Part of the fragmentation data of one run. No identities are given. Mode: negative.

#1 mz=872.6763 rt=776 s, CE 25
{78.9570, 19.5}
{90.0617, 7.7}
{117.1442, 7.1}
{152.9949, 54.5}
{269.7346, 7.3}
{281.2483, 38.2}
{363.3214, 7.4}
{367.3588, 100.0}
{417.2426, 7.9}
{503.3510, 61.5}
{521.3615, 23.4}
{720.3768, 8.1}
{785.6043, 60.0}
{872.6647, 43.0}

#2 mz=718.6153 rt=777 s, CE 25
{165.0049, 27.4}
{174.9548, 46.8}
{242.9440, 51.6}
{338.0670, 28.6}
{378.9195, 47.1}
{411.9141, 31.2}
{672.6129, 100.0}
{682.6346, 35.3}
{691.1993, 29.4}

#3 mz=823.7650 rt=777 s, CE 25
{112.9841, 100.0}
{134.9104, 38.8}
{174.9242, 40.5}
{177.8875, 36.7}
{640.6431, 42.3}
{781.1621, 50.7}

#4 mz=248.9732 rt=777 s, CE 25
{112.9843, 2.4}
{248.9731, 100.0}

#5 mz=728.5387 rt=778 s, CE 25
{78.9174, 10.9}
{80.9154, 100.0}

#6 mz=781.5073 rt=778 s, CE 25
{100.9317, 43.1}
{103.9187, 100.0}
{115.9191, 91.9}
{149.9039, 25.1}
{158.9747, 80.2}
{159.9759, 34.1}
{175.9208, 34.6}
{190.2072, 17.0}
{281.8326, 18.3}
{469.2802, 45.9}
{497.2759, 20.1}
{536.0367, 19.2}
{689.4960, 33.4}
{735.4963, 30.5}
{755.0461, 23.7}
{781.5054, 97.9}

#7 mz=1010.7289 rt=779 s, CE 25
{104.9517, 48.1}
{153.8970, 65.0}
{247.0406, 47.4}
{539.6690, 52.0}
{580.4550, 59.2}
{580.5468, 100.0}
{580.6267, 89.2}
{920.3555, 65.0}
{959.6786, 60.8}
{974.7505, 94.4}

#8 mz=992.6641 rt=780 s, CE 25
{112.9843, 100.0}
{180.9727, 8.2}

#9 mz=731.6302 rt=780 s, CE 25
{80.9148, 29.3}
{83.0232, 45.2}
{84.0070, 100.0}
{245.7676, 26.3}
{354.1320, 36.0}
{646.6191, 32.6}

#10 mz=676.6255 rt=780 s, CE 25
{97.4811, 49.7}
{175.6881, 46.7}
{217.6371, 50.3}
{367.9962, 46.9}
{580.6196, 100.0}

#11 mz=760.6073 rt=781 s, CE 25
{112.9843, 100.0}
{117.8434, 2.2}
{139.0061, 4.9}
{222.1988, 2.1}
{227.7591, 2.5}
{264.8170, 2.4}
{286.0207, 2.4}

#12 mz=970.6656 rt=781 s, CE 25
{100.9323, 36.8}
{115.9194, 100.0}
{116.9270, 2.2}
{158.9746, 90.2}

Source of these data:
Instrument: Thermo Q Exactive Orbitrap
Run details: run type: pooled QC; method: negative ion mode; material: Renal cancer cells (RCC4); chromatography: Reversed phase; ACQUITY UPLC CSH C18 (150 x 2.1mm,1.7um)
Dataset: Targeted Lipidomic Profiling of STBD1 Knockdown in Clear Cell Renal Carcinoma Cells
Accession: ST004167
